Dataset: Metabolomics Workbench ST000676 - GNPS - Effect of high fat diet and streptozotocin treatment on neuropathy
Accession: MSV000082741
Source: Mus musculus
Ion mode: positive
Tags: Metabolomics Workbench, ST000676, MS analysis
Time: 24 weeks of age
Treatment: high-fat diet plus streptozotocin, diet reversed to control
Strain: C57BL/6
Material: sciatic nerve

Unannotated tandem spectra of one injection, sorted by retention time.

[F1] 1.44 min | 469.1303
59.0616 ... 84 | 133.0619 ... 51 | 133.0849 ... 87 | 283.1811 ... 67 | 349.1670 ... 1039 | 365.1019 ... 68 | 367.1649 ... 119 | 409.1174 ... 72 | 409.1673 ... 161 | 409.2159 ... 275 | 452.2274 ... 57 | 452.2538 ... 75 | 469.1299 ... 10000

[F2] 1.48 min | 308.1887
57.0762 ... 327 | 123.0779 ... 320 | 133.0719 ... 266 | 158.1031 ... 290 | 161.0996 ... 220 | 165.0875 ... 371 | 179.0630 ... 309 | 235.1649 ... 860 | 252.1989 ... 1008 | 267.1607 ... 10000 | 273.1320 ... 565 | 280.2544 ... 386 | 285.1766 ... 1169 | 308.1898 ... 1997

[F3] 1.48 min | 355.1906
59.0630 ... 2842 | 88.1189 ... 654 | 101.0911 ... 701 | 119.0854 ... 1722 | 133.0636 ... 2345 | 149.0198 ... 729 | 159.1142 ... 3274 | 188.1039 ... 956 | 205.1208 ... 1283 | 221.1162 ... 2125 | 273.1799 ... 10000 | 323.2496 ... 1610 | 337.2075 ... 731 | 355.1863 ... 8657

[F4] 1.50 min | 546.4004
133.0854 ... 237 | 165.0884 ... 171 | 184.0724 ... 1234 | 247.2030 ... 165 | 291.2279 ... 296 | 335.2583 ... 132 | 403.2280 ... 446 | 426.1529 ... 113 | 459.2477 ... 108 | 466.4156 ... 122 | 485.2021 ... 148 | 528.3553 ... 172 | 529.3738 ... 2015 | 546.3928 ... 10000

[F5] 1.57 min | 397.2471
59.0626 ... 5752 | 119.0841 ... 1120 | 133.0693 ... 532 | 135.0834 ... 695 | 157.1033 ... 315 | 207.1127 ... 452 | 256.9652 ... 403 | 263.1294 ... 1019 | 293.2916 ... 466 | 296.1750 ... 577 | 337.1873 ... 308 | 379.2809 ... 734 | 379.3154 ... 530 | 397.2463 ... 10000

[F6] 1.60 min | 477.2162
117.0095 ... 460 | 147.0198 ... 314 | 165.0304 ... 1027 | 183.0412 ... 1956 | 229.0016 ... 4431 | 379.1072 ... 1321 | 417.1606 ... 398 | 432.2123 ... 265 | 435.1677 ... 10000 | 477.2121 ... 6353

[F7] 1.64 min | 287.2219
127.1109 ... 1567 | 161.0936 ... 3088 | 185.1229 ... 4255 | 203.1389 ... 6616 | 228.1608 ... 2100 | 245.1510 ... 9990 | 252.2107 ... 8281 | 269.1889 ... 1711 | 269.2503 ... 2281 | 269.2746 ... 1711 | 270.1461 ... 1714 | 270.2053 ... 2285 | 270.2501 ... 10000 | 270.2726 ... 2856

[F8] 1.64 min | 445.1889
59.0626 ... 199 | 85.0283 ... 264 | 215.1423 ... 251 | 223.0499 ... 992 | 241.0605 ... 246 | 257.0284 ... 247 | 271.2049 ... 387 | 279.1141 ... 485 | 297.1172 ... 217 | 333.0643 ... 419 | 335.1741 ... 374 | 368.2903 ... 233 | 389.1308 ... 2488 | 445.1901 ... 10000

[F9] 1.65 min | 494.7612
117.0123 ... 1005 | 183.0417 ... 1655 | 184.0705 ... 1353 | 229.0032 ... 6694 | 353.2591 ... 834 | 353.2770 ... 954 | 379.1220 ... 741 | 431.1812 ... 1779 | 435.1687 ... 10000 | 436.1705 ... 3794 | 462.2990 ... 4871 | 476.3433 ... 1799 | 477.2186 ... 6621 | 478.2115 ... 3943

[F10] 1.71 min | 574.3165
119.0866 ... 2737 | 149.0233 ... 3013 | 205.0861 ... 2913 | 271.1383 ... 518 | 279.1578 ... 6768 | 289.1457 ... 770 | 296.1844 ... 606 | 421.2002 ... 811 | 421.2237 ... 416 | 423.2210 ... 1588 | 513.1848 ... 433 | 539.2789 ... 806 | 557.2908 ... 10000 | 574.3170 ... 7471

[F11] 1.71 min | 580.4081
184.0732 ... 2852 | 301.1406 ... 498 | 302.1460 ... 456 | 504.3421 ... 303 | 522.3548 ... 10000 | 531.2706 ... 258 | 580.4045 ... 2118

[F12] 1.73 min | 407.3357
133.0826 ... 1407 | 133.0933 ... 1285 | 149.0393 ... 604 | 155.0081 ... 3081 | 177.1107 ... 1976 | 192.9554 ... 688 | 239.1519 ... 10000 | 301.1425 ... 1073 | 317.2298 ... 882 | 325.1533 ... 2677 | 348.2856 ... 462 | 362.2931 ... 2355 | 390.2913 ... 1956 | 407.3302 ... 9378

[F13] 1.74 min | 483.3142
339.2870 ... 423 | 340.2924 ... 2474 | 341.2708 ... 649 | 341.2951 ... 1420 | 342.2790 ... 10000 | 423.1194 ... 221 | 423.1392 ... 208

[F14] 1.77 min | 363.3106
89.0610 ... 1749 | 133.0846 ... 1919 | 151.0998 ... 1548 | 177.1079 ... 1257 | 195.1201 ... 10000 | 242.9834 ... 1178 | 281.1817 ... 814 | 285.1603 ... 957 | 285.1896 ... 957 | 303.1454 ... 877 | 322.2157 ... 904 | 328.2424 ... 684 | 346.1832 ... 703 | 346.2515 ... 703

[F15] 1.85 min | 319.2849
59.0651 ... 2435 | 89.0632 ... 3461 | 151.0707 ... 1640 | 151.0934 ... 4948 | 151.0997 ... 4362 | 169.1604 ... 1734 | 214.9606 ... 978 | 270.2578 ... 1645 | 319.2863 ... 10000

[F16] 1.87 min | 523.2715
59.0625 ... 283 | 86.0971 ... 361 | 104.1076 ... 2174 | 105.1106 ... 611 | 124.9998 ... 499 | 166.0631 ... 215 | 184.0729 ... 10000 | 185.0759 ... 2916 | 339.2875 ... 207 | 340.2916 ... 515 | 446.2739 ... 318 | 504.3409 ... 272 | 505.3477 ... 5553 | 521.6902 ... 512

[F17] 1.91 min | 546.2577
104.1072 ... 262 | 179.9812 ... 463 | 321.2043 ... 144 | 339.2838 ... 198 | 444.2192 ... 160 | 457.1953 ... 377 | 486.2671 ... 778 | 487.2710 ... 3263 | 503.2140 ... 789 | 503.2418 ... 205 | 518.2435 ... 342 | 518.2714 ... 351 | 529.3931 ... 146 | 546.2556 ... 10000

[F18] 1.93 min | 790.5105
183.0428 ... 204 | 229.0020 ... 866 | 252.2694 ... 281 | 282.2791 ... 10000 | 300.2901 ... 8270 | 379.1072 ... 311 | 435.1701 ... 7092 | 491.2339 ... 1410 | 605.5479 ... 7443 | 773.5670 ... 499

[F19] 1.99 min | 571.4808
89.0603 ... 1497 | 133.0858 ... 2987 | 134.0894 ... 813 | 177.1116 ... 1807 | 178.1148 ... 609 | 221.1369 ... 460 | 283.1731 ... 317 | 327.2001 ... 403 | 328.2032 ... 307 | 371.2276 ... 9028 | 372.2309 ... 10000 | 513.3640 ... 363 | 554.4346 ... 2956 | 569.6359 ... 374

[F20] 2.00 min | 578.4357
88.1134 ... 4265 | 119.0850 ... 418 | 252.2682 ... 401 | 264.2694 ... 281 | 279.0962 ... 286 | 282.2778 ... 10000 | 300.2876 ... 8165 | 435.1682 ... 1366 | 457.2010 ... 4374 | 491.2473 ... 242 | 517.1595 ... 252 | 518.2534 ... 4294 | 533.2805 ... 1316 | 578.4312 ... 2854

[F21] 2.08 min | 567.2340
59.0634 ... 1179 | 482.2576 ... 90 | 509.3725 ... 154 | 509.4203 ... 61 | 526.2184 ... 62 | 526.2321 ... 141 | 526.2551 ... 234 | 532.3085 ... 126 | 567.2387 ... 10000

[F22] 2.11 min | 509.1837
104.1082 ... 351 | 223.0510 ... 1088 | 241.0639 ... 230 | 321.0278 ... 247 | 335.1713 ... 327 | 367.2869 ... 411 | 368.2900 ... 1937 | 379.0943 ... 413 | 380.0940 ... 276 | 397.0613 ... 574 | 436.1662 ... 334 | 453.1229 ... 2544 | 492.2248 ... 1053 | 509.1861 ... 10000

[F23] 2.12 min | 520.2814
171.1184 ... 222 | 257.0626 ... 200 | 283.1048 ... 201 | 313.1190 ... 1931 | 369.1791 ... 311 | 447.1909 ... 3054 | 503.2513 ... 10000

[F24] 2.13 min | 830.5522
119.0839 ... 94 | 252.2726 ... 60 | 263.1339 ... 62 | 264.2570 ... 69 | 282.2782 ... 2803 | 300.2898 ... 1639 | 531.2657 ... 353 | 531.2946 ... 96 | 532.3356 ... 251 | 548.2875 ... 99 | 689.6446 ... 71 | 830.5499 ... 10000

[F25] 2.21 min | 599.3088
69.0486 ... 400 | 111.0923 ... 1884 | 119.0873 ... 889 | 219.1705 ... 512 | 503.2759 ... 334 | 531.2624 ... 1682 | 531.2836 ... 1866 | 538.1669 ... 432 | 538.2003 ... 346 | 539.2122 ... 501 | 539.2286 ... 2549 | 581.3863 ... 450 | 582.2562 ... 360 | 599.3040 ... 10000

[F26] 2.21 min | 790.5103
284.2964 ... 336 | 301.1367 ... 757 | 302.1445 ... 635 | 302.3043 ... 2214 | 455.1357 ... 708 | 456.1361 ... 417 | 502.2641 ... 220 | 511.1957 ... 3428 | 512.2002 ... 5194 | 532.3384 ... 202 | 605.5457 ... 10000

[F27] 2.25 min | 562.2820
162.9549 ... 520 | 441.2084 ... 6860 | 502.2581 ... 10000 | 503.2485 ... 2824 | 524.2519 ... 203 | 560.5475 ... 241

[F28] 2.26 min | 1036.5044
506.3375 ... 330 | 506.3633 ... 2734 | 524.2339 ... 560 | 531.2714 ... 10000 | 546.3465 ... 457 | 547.2682 ... 458 | 548.2991 ... 4099 | 780.3828 ... 820 | 780.4543 ... 888 | 780.4883 ... 3025 | 944.9323 ... 601 | 1018.6005 ... 312 | 1027.5979 ... 627 | 1036.5022 ... 6108

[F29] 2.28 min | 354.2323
103.0710 ... 274 | 295.1925 ... 10000 | 296.1967 ... 568 | 313.2086 ... 986 | 313.2166 ... 292 | 319.2647 ... 723 | 337.2914 ... 441 | 354.2316 ... 2686

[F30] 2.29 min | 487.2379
176.9930 ... 640 | 217.0983 ... 408 | 219.0579 ... 206 | 235.1095 ... 1065 | 281.0694 ... 875 | 425.2384 ... 242 | 426.2452 ... 1142 | 443.2542 ... 1605 | 444.2549 ... 10000

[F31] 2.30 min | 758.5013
441.2055 ... 4128 | 459.2210 ... 163 | 502.2576 ... 7773 | 698.3318 ... 185 | 758.4976 ... 10000

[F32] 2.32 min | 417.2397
279.2125 ... 557 | 295.1960 ... 572 | 296.1985 ... 401 | 296.2132 ... 553 | 297.2007 ... 882 | 299.1837 ... 259 | 335.1247 ... 366 | 339.2475 ... 859 | 339.2948 ... 307 | 357.1504 ... 472 | 357.2221 ... 895 | 399.3087 ... 989 | 400.3180 ... 267 | 417.2420 ... 10000

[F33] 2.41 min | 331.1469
91.0555 ... 540 | 98.9856 ... 665 | 149.0223 ... 986 | 205.0988 ... 1000 | 219.1148 ... 714 | 220.1232 ... 7095 | 225.0656 ... 520 | 234.1360 ... 757 | 235.1475 ... 6821 | 236.1195 ... 1262 | 251.1427 ... 837 | 281.1115 ... 518 | 314.1488 ... 1713 | 331.1450 ... 10000

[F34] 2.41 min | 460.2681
119.0844 ... 2188 | 135.0806 ... 734 | 147.0609 ... 155 | 231.1056 ... 194 | 281.1391 ... 642 | 301.1548 ... 166 | 302.1365 ... 277 | 397.1960 ... 286 | 415.2073 ... 4419 | 417.2466 ... 261 | 419.1747 ... 261 | 425.3506 ... 395 | 443.3319 ... 672 | 460.2677 ... 10000

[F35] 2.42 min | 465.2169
220.1250 ... 3842 | 223.1473 ... 1552 | 235.1462 ... 9859 | 237.1614 ... 1595 | 281.1135 ... 1447 | 292.3011 ... 1296 | 293.3035 ... 8976 | 301.1417 ... 1427 | 310.3094 ... 1520 | 311.3147 ... 5752 | 331.1455 ... 10000 | 390.2699 ... 1653 | 447.3078 ... 5353 | 465.2224 ... 3775

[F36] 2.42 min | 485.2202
205.0475 ... 199 | 223.0500 ... 1072 | 241.1993 ... 216 | 271.2036 ... 627 | 279.1105 ... 603 | 297.1237 ... 480 | 324.3257 ... 1129 | 327.2328 ... 180 | 342.3122 ... 294 | 361.1087 ... 151 | 427.3827 ... 740 | 429.1557 ... 3840 | 467.3219 ... 301 | 485.2180 ... 10000

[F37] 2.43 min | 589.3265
59.0625 ... 1184 | 311.2532 ... 187 | 531.2739 ... 138 | 587.4476 ... 76 | 589.3260 ... 10000

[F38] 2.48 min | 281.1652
121.0273 ... 459 | 122.0312 ... 402 | 123.0335 ... 287 | 149.0217 ... 5557 | 150.0260 ... 7632 | 151.0273 ... 10000 | 205.0800 ... 214 | 206.0888 ... 847 | 207.0895 ... 1779 | 281.1665 ... 2717

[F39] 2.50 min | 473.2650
59.0621 ... 1500 | 85.0331 ... 64 | 295.1928 ... 79 | 442.2589 ... 73 | 473.2618 ... 10000

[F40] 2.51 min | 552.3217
59.0616 ... 198 | 88.1129 ... 1304 | 137.0692 ... 144 | 184.0718 ... 479 | 235.1520 ... 226 | 327.2058 ... 178 | 331.1436 ... 134 | 429.0745 ... 204 | 476.2329 ... 341 | 494.2528 ... 382 | 507.1746 ... 166 | 511.1795 ... 111 | 511.2098 ... 167 | 552.3174 ... 10000

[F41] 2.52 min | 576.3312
119.0847 ... 2152 | 133.0648 ... 670 | 243.1054 ... 182 | 261.1143 ... 170 | 263.1276 ... 742 | 277.0934 ... 232 | 280.1630 ... 225 | 307.1226 ... 371 | 397.2011 ... 876 | 411.1844 ... 598 | 531.2708 ... 8286 | 576.3307 ... 10000

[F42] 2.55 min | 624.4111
59.0631 ... 1785 | 104.1042 ... 103 | 279.1652 ... 169 | 346.2703 ... 188 | 436.3087 ... 352 | 504.2915 ... 907 | 506.2709 ... 303 | 524.3565 ... 308 | 542.2681 ... 235 | 562.3073 ... 1185 | 562.3332 ... 80 | 564.2124 ... 160 | 566.3517 ... 80 | 624.4132 ... 10000

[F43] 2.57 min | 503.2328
88.1153 ... 226 | 129.0120 ... 282 | 147.0224 ... 925 | 239.0604 ... 373 | 254.9902 ... 257 | 321.0287 ... 3482 | 377.0908 ... 7539 | 433.1548 ... 3137 | 447.1700 ... 680 | 486.3477 ... 674 | 503.2368 ... 10000

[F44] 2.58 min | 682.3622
393.0855 ... 54 | 525.1752 ... 202 | 581.2393 ... 1047 | 637.3050 ... 2391 | 680.1871 ... 103 | 682.3614 ... 10000

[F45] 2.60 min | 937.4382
301.1405 ... 3538 | 583.3824 ... 214 | 637.3006 ... 316 | 659.2858 ... 9014 | 937.4391 ... 10000

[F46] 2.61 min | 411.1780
128.9558 ... 494 | 133.0639 ... 3127 | 134.0883 ... 504 | 196.1334 ... 914 | 197.1260 ... 3772 | 198.1278 ... 765 | 309.2118 ... 2622 | 310.2099 ... 6333 | 328.2278 ... 788 | 351.2350 ... 1630 | 370.2362 ... 1255 | 394.2935 ... 1080 | 394.3489 ... 3887 | 411.1777 ... 10000

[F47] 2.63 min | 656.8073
337.0218 ... 211 | 525.1802 ... 404 | 526.1787 ... 390 | 527.1862 ... 870 | 581.2399 ... 1730 | 582.2405 ... 844 | 583.2452 ... 3743 | 584.2528 ... 263 | 637.3030 ... 5562 | 638.3055 ... 522 | 639.3104 ... 10000 | 640.3108 ... 1243 | 654.3358 ... 767 | 656.8040 ... 2073

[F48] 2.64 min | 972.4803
581.2410 ... 1281 | 637.3036 ... 10000 | 638.3088 ... 848 | 654.3321 ... 3894 | 655.3312 ... 386 | 972.4780 ... 3474

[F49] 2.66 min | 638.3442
337.0225 ... 611 | 338.0257 ... 347 | 393.0863 ... 572 | 394.0878 ... 482 | 469.1172 ... 249 | 470.1180 ... 393 | 525.1775 ... 1047 | 526.1821 ... 2631 | 581.2429 ... 2069 | 582.2458 ... 10000 | 621.3055 ... 626 | 636.2812 ... 229

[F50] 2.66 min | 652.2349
184.0719 ... 994 | 185.0805 ... 379 | 526.1830 ... 240 | 570.2063 ... 333 | 579.2167 ... 504 | 582.2592 ... 589 | 592.1914 ... 255 | 635.2873 ... 10000 | 637.2968 ... 440 | 643.2938 ... 575 | 644.2942 ... 266 | 644.3157 ... 797

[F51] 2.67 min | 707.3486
71.0621 ... 1317 | 184.0739 ... 335 | 637.3045 ... 891 | 637.3259 ... 229 | 654.3294 ... 361 | 656.8007 ... 814 | 659.3049 ... 423 | 660.2844 ... 423 | 660.3044 ... 302 | 677.2538 ... 490 | 707.3588 ... 10000

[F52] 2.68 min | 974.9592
581.2382 ... 1373 | 637.3044 ... 10000 | 638.3023 ... 1730 | 639.3109 ... 625 | 640.3113 ... 343 | 654.3318 ... 2324 | 655.3342 ... 329 | 659.2861 ... 7046 | 660.2909 ... 560 | 966.4467 ... 475 | 974.9583 ... 9507

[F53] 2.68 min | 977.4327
638.3004 ... 218 | 659.2859 ... 8628 | 660.2912 ... 669 | 977.4357 ... 10000

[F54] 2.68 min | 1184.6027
397.2020 ... 491 | 411.1821 ... 227 | 531.2743 ... 10000 | 548.3004 ... 1384 | 637.3036 ... 909 | 654.3346 ... 355 | 1184.5999 ... 6289

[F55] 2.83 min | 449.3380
59.0623 ... 3062 | 171.1056 ... 62 | 171.1440 ... 76 | 272.2466 ... 105 | 301.1286 ... 83 | 368.3265 ... 244 | 403.3820 ... 127 | 408.2425 ... 96 | 413.3287 ... 97 | 414.3226 ... 151 | 414.3531 ... 129 | 449.3376 ... 10000

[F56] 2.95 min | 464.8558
74.1008 ... 1048 | 86.0937 ... 1129 | 186.9940 ... 1664 | 292.3097 ... 2080 | 293.3036 ... 1389 | 301.1201 ... 2111 | 301.1503 ... 3518 | 310.3087 ... 10000 | 390.2721 ... 801 | 405.3148 ... 817

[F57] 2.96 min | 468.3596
155.0113 ... 422 | 283.1724 ... 652 | 294.3148 ... 4679 | 295.3169 ... 3037 | 296.3198 ... 9531 | 312.3241 ... 1909 | 313.3292 ... 1636 | 314.3329 ... 4650 | 327.3244 ... 407 | 379.3545 ... 441 | 394.2957 ... 1485 | 425.2993 ... 2868 | 448.3120 ... 431 | 450.3254 ... 10000

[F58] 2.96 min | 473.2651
59.0621 ... 1786 | 88.1084 ... 154 | 161.0228 ... 180 | 301.1420 ... 284 | 350.3303 ... 56 | 412.2849 ... 212 | 413.2809 ... 136 | 429.2848 ... 62 | 429.3082 ... 154 | 430.2967 ... 1216 | 473.2649 ... 10000

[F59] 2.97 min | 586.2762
119.0817 ... 225 | 243.9555 ... 283 | 243.9684 ... 1033 | 463.3391 ... 178 | 465.2185 ... 178 | 488.3034 ... 364 | 525.2247 ... 7808 | 526.2562 ... 5342 | 541.2557 ... 432 | 541.2737 ... 336 | 569.3730 ... 369 | 586.2781 ... 10000

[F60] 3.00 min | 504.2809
118.9222 ... 62 | 139.0754 ... 50 | 174.1245 ... 243 | 443.2223 ... 2350 | 461.2448 ... 571 | 461.2723 ... 182 | 487.2525 ... 125 | 504.2816 ... 10000

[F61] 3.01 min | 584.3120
104.1111 ... 443 | 159.0808 ... 537 | 175.0165 ... 574 | 219.1750 ... 665 | 301.1434 ... 1512 | 302.1563 ... 377 | 449.2411 ... 345 | 483.2108 ... 596 | 510.3057 ... 1225 | 524.2499 ... 931 | 524.2871 ... 373 | 526.2583 ... 1431 | 539.2548 ... 5981 | 584.3204 ... 10000

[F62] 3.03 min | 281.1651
121.0291 ... 403 | 122.0311 ... 284 | 123.0348 ... 354 | 149.0228 ... 5884 | 150.0267 ... 8364 | 151.0280 ... 10000 | 205.0870 ... 448 | 206.0893 ... 690 | 207.0914 ... 1543 | 281.1646 ... 2678

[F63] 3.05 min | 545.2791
165.0304 ... 320 | 183.0412 ... 1283 | 229.0020 ... 3015 | 379.1053 ... 981 | 435.1688 ... 10000 | 545.2759 ... 5835

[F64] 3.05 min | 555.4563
207.0340 ... 874 | 223.0662 ... 1777 | 224.0620 ... 1201 | 267.9999 ... 1125 | 281.0493 ... 1579 | 282.0543 ... 1850 | 355.0691 ... 3453 | 356.0694 ... 6105 | 371.1003 ... 4599 | 372.1037 ... 10000 | 421.1861 ... 1114 | 520.1354 ... 1166 | 538.1540 ... 1168 | 538.4370 ... 2484

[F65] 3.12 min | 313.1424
65.0434 ... 570 | 91.0536 ... 10000 | 121.0270 ... 400 | 149.0233 ... 8955 | 205.0829 ... 2759 | 212.0918 ... 217 | 239.0639 ... 949 | 254.1570 ... 415 | 281.2458 ... 303 | 295.1958 ... 447 | 295.3073 ... 256 | 313.1456 ... 4448

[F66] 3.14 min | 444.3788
59.0624 ... 2439 | 185.1161 ... 322 | 309.2027 ... 530 | 309.2210 ... 318 | 310.2059 ... 1805 | 323.2136 ... 759 | 324.2306 ... 2632 | 384.2445 ... 1152 | 391.3621 ... 417 | 395.3073 ... 629 | 409.3649 ... 305 | 427.3586 ... 632 | 427.3899 ... 730 | 444.3766 ... 10000

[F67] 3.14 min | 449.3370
59.0620 ... 4077 | 104.9928 ... 582 | 117.0122 ... 432 | 147.0151 ... 293 | 149.0398 ... 231 | 243.0228 ... 262 | 315.2355 ... 168 | 363.2387 ... 161 | 367.2788 ... 4109 | 386.3523 ... 372 | 389.2641 ... 1581 | 393.0739 ... 250 | 414.3340 ... 257 | 449.3391 ... 10000

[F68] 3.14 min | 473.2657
59.0623 ... 1219 | 88.1125 ... 302 | 301.1413 ... 195 | 309.2173 ... 99 | 310.2245 ... 66 | 376.8049 ... 145 | 384.2578 ... 147 | 413.2693 ... 343 | 413.3550 ... 152 | 456.3556 ... 320 | 473.2632 ... 10000

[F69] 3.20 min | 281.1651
121.0282 ... 313 | 122.0313 ... 303 | 123.0370 ... 454 | 149.0221 ... 6201 | 150.0262 ... 8213 | 151.0280 ... 10000 | 205.0859 ... 406 | 206.0887 ... 914 | 207.0893 ... 1915 | 281.1654 ... 3096

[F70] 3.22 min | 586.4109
119.0873 ... 1100 | 133.1011 ... 366 | 135.0802 ... 457 | 273.2630 ... 381 | 289.2523 ... 790 | 302.1440 ... 251 | 302.3035 ... 3218 | 435.2977 ... 281 | 449.2877 ... 285 | 569.3796 ... 10000 | 586.4125 ... 6953

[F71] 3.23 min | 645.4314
301.0723 ... 347 | 301.0884 ... 203 | 301.1409 ... 10000 | 367.2832 ... 1168 | 645.4406 ... 3125

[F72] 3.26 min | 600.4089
133.0848 ... 172 | 204.1526 ... 162 | 219.1740 ... 3594 | 220.1787 ... 4751 | 221.1827 ... 2620 | 222.1810 ... 545 | 334.1466 ... 629 | 415.2519 ... 710 | 541.3529 ... 264 | 582.3997 ... 205 | 583.3550 ... 249 | 583.3819 ... 707 | 583.4139 ... 240 | 600.4076 ... 10000

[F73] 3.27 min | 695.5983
350.3047 ... 803 | 351.3077 ... 10000 | 580.5360 ... 217 | 695.5953 ... 4482

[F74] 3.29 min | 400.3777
88.1129 ... 126 | 133.0656 ... 54 | 311.2930 ... 2585 | 318.1108 ... 63 | 340.3593 ... 2556 | 341.0999 ... 65 | 341.2667 ... 65 | 347.3189 ... 132 | 365.3129 ... 90 | 365.3300 ... 124 | 382.2048 ... 92 | 382.3232 ... 312 | 383.3595 ... 104 | 400.3773 ... 10000

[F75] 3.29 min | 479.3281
59.0627 ... 1974 | 88.1130 ... 715 | 89.1141 ... 263 | 293.2555 ... 124 | 309.2078 ... 985 | 309.2369 ... 191 | 419.2255 ... 656 | 421.2287 ... 149 | 441.1939 ... 305 | 443.3845 ... 115 | 444.2619 ... 229 | 444.3346 ... 153 | 461.3376 ... 234 | 479.3225 ... 10000

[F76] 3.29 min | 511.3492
59.0639 ... 1050 | 184.0762 ... 299 | 293.1854 ... 235 | 323.2429 ... 297 | 325.2204 ... 491 | 367.2821 ... 176 | 369.3380 ... 194 | 370.3396 ... 2045 | 429.2237 ... 152 | 444.1888 ... 271 | 476.2245 ... 580 | 493.3495 ... 367 | 494.2389 ... 550 | 511.3537 ... 10000

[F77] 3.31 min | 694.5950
301.1373 ... 460 | 302.1537 ... 219 | 303.1470 ... 319 | 304.1607 ... 297 | 350.3024 ... 10000 | 367.2813 ... 2334 | 414.2649 ... 886 | 415.2720 ... 1132 | 416.2784 ... 605 | 416.3561 ... 348 | 579.5310 ... 6123 | 634.4884 ... 891 | 674.4943 ... 344 | 694.5916 ... 3286

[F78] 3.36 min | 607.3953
217.1086 ... 232 | 301.1410 ... 5327 | 323.2285 ... 964 | 329.1590 ... 362 | 329.2424 ... 3738 | 329.3292 ... 229 | 521.2144 ... 216 | 547.1469 ... 393 | 547.2410 ... 664 | 563.1335 ... 200 | 563.2005 ... 299 | 563.2604 ... 499 | 589.4001 ... 306 | 607.3892 ... 10000

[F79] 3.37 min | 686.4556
113.1321 ... 209 | 149.0229 ... 2593 | 167.0339 ... 594 | 205.0854 ... 872 | 221.1768 ... 231 | 261.1489 ... 336 | 279.1595 ... 3550 | 391.2845 ... 10000 | 408.3105 ... 1064 | 686.4547 ... 2683

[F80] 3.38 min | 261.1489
98.9762 ... 9853 | 99.9774 ... 4253 | 140.0037 ... 3476 | 141.0069 ... 10000 | 158.9934 ... 1975 | 159.0036 ... 1482 | 159.0392 ... 1482 | 159.9979 ... 2725 | 201.0257 ... 2221 | 201.0629 ... 4997 | 244.1126 ... 3059

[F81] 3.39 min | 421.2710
59.0649 ... 1141 | 112.9999 ... 1481 | 143.1204 ... 1296 | 169.0257 ... 6079 | 231.0295 ... 732 | 257.0035 ... 1415 | 301.1292 ... 557 | 313.0027 ... 568 | 339.2947 ... 887 | 368.3413 ... 1078 | 386.3370 ... 5498 | 403.3601 ... 967 | 404.3349 ... 1095 | 421.2726 ... 10000

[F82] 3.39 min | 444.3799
59.0620 ... 2810 | 185.1122 ... 422 | 310.2154 ... 660 | 311.2953 ... 592 | 323.2244 ... 557 | 324.2273 ... 1108 | 366.2552 ... 312 | 384.2480 ... 352 | 384.3033 ... 384 | 409.3377 ... 396 | 426.3427 ... 269 | 427.3403 ... 270 | 427.3833 ... 1079 | 444.3781 ... 10000

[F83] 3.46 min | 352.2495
74.0981 ... 10000 | 279.0925 ... 1643 | 310.1694 ... 289 | 334.3183 ... 599 | 335.2596 ... 1200 | 352.2531 ... 8096

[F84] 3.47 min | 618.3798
88.1132 ... 1602 | 119.0835 ... 130 | 248.1065 ... 234 | 276.0943 ... 247 | 276.1091 ... 378 | 400.1478 ... 159 | 438.1932 ... 394 | 455.3245 ... 211 | 506.1817 ... 713 | 558.3384 ... 468 | 562.2482 ... 94 | 562.2667 ... 258 | 583.3943 ... 191 | 618.3723 ... 10000

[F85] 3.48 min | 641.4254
59.0649 ... 357 | 219.1722 ... 8022 | 301.1451 ... 1234 | 363.2394 ... 396 | 363.2481 ... 684 | 363.2921 ... 402 | 413.2693 ... 386 | 581.2452 ... 1119 | 624.4167 ... 527 | 641.4241 ... 10000

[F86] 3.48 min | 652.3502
88.1137 ... 1552 | 133.0913 ... 90 | 262.1089 ... 63 | 279.1400 ... 131 | 539.2200 ... 91 | 635.3765 ... 247 | 652.3446 ... 10000

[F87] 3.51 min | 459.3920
59.0640 ... 6199 | 69.0496 ... 1568 | 88.1130 ... 221 | 181.0910 ... 212 | 278.2889 ... 787 | 301.1427 ... 10000 | 301.1544 ... 1326 | 401.3292 ... 945 | 401.3473 ... 945 | 413.3539 ... 959 | 442.2179 ... 2645 | 442.3479 ... 496

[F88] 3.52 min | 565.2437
59.0640 ... 169 | 223.0521 ... 948 | 270.2019 ... 155 | 277.0365 ... 209 | 279.1111 ... 1083 | 377.0902 ... 244 | 413.2664 ... 255 | 424.3460 ... 1062 | 424.3737 ... 323 | 453.1216 ... 802 | 505.2682 ... 282 | 509.1857 ... 2140 | 509.2138 ... 602 | 565.2448 ... 10000

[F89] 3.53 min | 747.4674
177.0962 ... 1112 | 178.0861 ... 1075 | 184.0748 ... 1266 | 276.0990 ... 3533 | 400.1592 ... 1527 | 506.1937 ... 5695 | 562.2595 ... 8644 | 606.5551 ... 2089 | 618.3111 ... 10000 | 618.3347 ... 4818 | 632.5654 ... 2558 | 674.3710 ... 4481 | 674.4135 ... 1085 | 730.4451 ... 6135

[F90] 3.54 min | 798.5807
149.0233 ... 1268 | 167.0344 ... 325 | 261.1472 ... 271 | 279.1580 ... 745 | 391.2812 ... 10000 | 408.3140 ... 468 | 798.5823 ... 1729

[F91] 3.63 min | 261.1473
60.0857 ... 858 | 98.9756 ... 10000 | 99.9778 ... 3535 | 105.0661 ... 567 | 140.0089 ... 1473 | 141.0094 ... 985 | 141.0371 ... 1642 | 158.9999 ... 1046 | 159.0364 ... 698 | 160.0079 ... 700 | 160.0375 ... 1399 | 164.9480 ... 1421 | 220.0557 ... 2051 | 244.1555 ... 2592
